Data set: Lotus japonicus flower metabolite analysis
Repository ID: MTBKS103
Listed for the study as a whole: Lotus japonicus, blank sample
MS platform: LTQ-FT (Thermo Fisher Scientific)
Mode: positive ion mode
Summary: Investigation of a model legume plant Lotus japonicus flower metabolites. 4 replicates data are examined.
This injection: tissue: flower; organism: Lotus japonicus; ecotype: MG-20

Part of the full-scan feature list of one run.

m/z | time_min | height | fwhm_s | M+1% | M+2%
277.130 | 19.06 | 1.3e4 | 15 | - | -
277.127 | 19.06 | 1.1e4 | 18 | - | -
797.273 | 19.15 | 6.1e3 | 8 | - | -
538.682 | 19.16 | 9.9e3 | 7 | - | -
249.205 | 19.18 | 9.5e3 | 5 | - | -
603.171 | 19.21 | 1.9e4 | 8 | - | -
439.192 | 19.21 | 1.5e4 | 9 | - | -
344.065 | 19.27 | 7.2e3 | 11 | - | -
714.239 | 19.27 | 5.2e3 | 4 | - | -
266.232 | 19.29 | 1.6e4 | 59 | - | -
294.263 | 19.32 | 1.5e4 | 15 | - | -
223.423 | 19.35 | 4.0e3 | 8 | - | -
441.208 | 19.35 | 3.8e3 | 8 | - | -
207.159 | 19.39 | 2.7e3 | 9 | - | -
1121.996 | 19.42 | 3.8e3 | 6 | - | -
436.342 | 19.42 | 3.1e3 | 5 | - | -
278.142 | 19.47 | 1.0e4 | 9 | - | -
506.187 | 19.47 | 6.5e3 | 9 | - | -
252.217 | 19.47 | 3.9e3 | 8 | - | -
1221.992 | 19.52 | 3.8e3 | 14 | - | -
436.342 | 19.52 | 3.6e3 | 8 | - | -
439.192 | 19.55 | 7.6e3 | 10 | - | -
261.116 | 19.64 | 2.8e3 | 13 | - | -
446.163 | 19.65 | 5.1e3 | 8 | - | -
252.216 | 19.67 | 4.5e3 | 12 | - | -
441.200 | 19.67 | 3.1e3 | 6 | - | -
305.170 | 19.76 | 8.3e3 | 16 | - | -
295.267 | 19.76 | 4.3e3 | 33 | - | -
279.154 | 19.82 | 4.7e3 | 6 | - | -
240.180 | 19.84 | 3.8e3 | 4 | - | -
344.065 | 19.84 | 2.3e3 | 7 | - | -
411.197 | 19.86 | 1.3e4 | 9 | 25 | -
436.342 | 19.86 | 3.9e3 | 11 | - | -
271.187 | 19.86 | 3.1e3 | 32 | - | -
416.153 | 19.88 | 4.4e3 | 7 | - | -
279.155 | 19.88 | 3.4e3 | 5 | - | -
432.150 | 19.88 | 3.0e3 | 11 | - | -
282.094 | 19.88 | 2.9e3 | 15 | - | -
252.216 | 19.91 | 3.3e3 | 12 | - | -
409.182 | 19.93 | 4.7e3 | 7 | - | -
500.176 | 19.94 | 4.2e3 | 10 | - | -
611.139 | 19.96 | 5.5e3 | 14 | - | -
294.263 | 19.98 | 1.8e4 | 48 | 17 | -
439.192 | 20.00 | 4.9e3 | 11 | - | -
249.207 | 20.03 | 6.7e3 | 6 | - | -
391.284 | 20.08 | 4.7e3 | 112 | - | -
249.205 | 20.10 | 1.3e4 | 104 | 16 | -
260.112 | 20.10 | 1.3e4 | 32 | - | -
350.144 | 20.10 | 2.7e3 | 9 | - | -
271.188 | 20.12 | 2.9e3 | 11 | - | -
266.231 | 20.13 | 6.0e3 | 4 | - | -
207.159 | 20.13 | 2.5e3 | 15 | - | -
463.192 | 20.22 | 3.0e3 | 11 | - | -
434.159 | 20.22 | 2.6e3 | 8 | - | -
295.266 | 20.24 | 3.0e3 | 12 | - | -
441.200 | 20.28 | 4.0e3 | 10 | - | -
446.163 | 20.30 | 8.4e3 | 8 | - | -
277.142 | 20.30 | 2.3e3 | 6 | - | -
240.180 | 20.31 | 3.2e3 | 21 | - | -
1321.984 | 20.31 | 2.4e3 | 16 | - | -
271.187 | 20.33 | 3.5e3 | 10 | - | -
294.263 | 20.35 | 1.7e4 | 23 | - | -
455.187 | 20.35 | 1.0e4 | 10 | - | -
450.160 | 20.38 | 9.7e3 | 8 | 22 | -
455.116 | 20.38 | 3.3e3 | 6 | - | -
252.216 | 20.40 | 4.4e3 | 17 | - | -
586.122 | 20.42 | 4.1e3 | 7 | - | -
517.086 | 20.42 | 3.8e3 | 4 | - | -
450.153 | 20.42 | 3.3e3 | 16 | - | -
295.267 | 20.42 | 3.3e3 | 20 | - | -
298.186 | 20.42 | 2.5e3 | 10 | - | -
250.128 | 20.43 | 4.0e3 | 15 | - | -
751.190 | 20.43 | 3.3e3 | 12 | - | -
250.127 | 20.47 | 2.8e3 | 8 | - | -
272.110 | 20.47 | 2.8e3 | 4 | - | -
240.180 | 20.48 | 2.9e3 | 18 | - | -
252.216 | 20.50 | 4.1e3 | 16 | - | -
277.139 | 20.52 | 1.9e4 | 19 | 15 | -
436.342 | 20.52 | 4.7e3 | 38 | - | -
617.127 | 20.52 | 4.7e3 | 8 | - | -
453.171 | 20.54 | 5.2e3 | 8 | - | -
295.267 | 20.54 | 3.8e3 | 6 | - | -
409.181 | 20.54 | 2.9e3 | 6 | - | -
224.185 | 20.55 | 3.0e3 | 27 | - | -
530.186 | 20.55 | 2.5e3 | 8 | - | -
266.232 | 20.59 | 1.2e4 | 43 | - | -
250.209 | 20.59 | 2.8e3 | 15 | - | -
444.148 | 20.61 | 4.4e3 | 9 | - | -
603.260 | 20.61 | 4.1e3 | 10 | - | -
439.184 | 20.62 | 3.0e3 | 7 | - | -
294.263 | 20.66 | 1.8e4 | 12 | 20 | -
284.206 | 20.66 | 4.7e3 | 10 | - | -
638.229 | 20.66 | 3.6e3 | 5 | - | -
267.236 | 20.67 | 2.6e3 | 23 | - | -
271.187 | 20.67 | 2.3e3 | 30 | - | -
252.217 | 20.73 | 3.3e3 | 7 | - | -
224.185 | 20.73 | 2.4e3 | 25 | - | -
256.175 | 20.76 | 5.5e3 | 6 | - | -
915.196 | 20.78 | 4.2e3 | 12 | - | -
424.254 | 20.78 | 3.7e3 | 9 | - | -
